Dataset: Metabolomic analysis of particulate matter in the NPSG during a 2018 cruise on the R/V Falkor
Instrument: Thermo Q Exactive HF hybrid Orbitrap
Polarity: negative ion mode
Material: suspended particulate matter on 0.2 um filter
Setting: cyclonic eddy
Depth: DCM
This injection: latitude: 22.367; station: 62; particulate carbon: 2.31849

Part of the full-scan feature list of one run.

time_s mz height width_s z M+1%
646 157.123 3.0e5 200 - -
646 112.998 1.1e5 14 - -
646 147.048 9.9e4 10 - -
646 174.974 9.7e4 9 - -
646 137.035 8.1e4 6 - -
647 60.869 6.0e5 7 - -
647 186.025 3.2e5 15 - -
647 102.055 3.1e5 11 - -
647 61.027 2.4e5 14 - -
647 263.114 8.8e4 16 - -
647 202.003 8.7e4 5 - -
648 101.023 2.7e5 59 - -
648 125.899 2.7e5 33 - -
648 227.325 2.0e5 57 - -
648 155.071 1.1e5 53 - -
649 60.967 5.4e5 11 - -
649 128.034 2.7e5 16 - -
649 196.025 2.0e5 59 - -
650 60.979 1.6e5 26 - -
650 149.994 1.5e5 53 - -
650 226.054 9.7e4 16 - -
651 171.067 2.6e5 8 - -
652 118.040 3.9e5 4 - -
652 130.040 2.5e5 10 - -
652 60.974 1.6e5 34 - -
652 147.067 1.5e5 10 - -
652 146.071 9.3e4 6 - -
652 203.056 9.2e4 16 - -
653 138.019 8.8e4 7 - -
654 61.017 4.9e5 11 - -
654 157.086 1.2e5 11 - -
655 61.001 5.9e5 7 - -
656 61.036 1.9e5 34 - -
656 213.149 1.7e5 98 - -
656 107.024 1.5e5 7 - -
657 352.147 3.0e5 12 - -
657 61.004 1.6e5 10 - -
657 83.049 1.5e5 73 - -
658 189.040 2.8e5 49 - -
658 389.126 1.3e5 15 - -
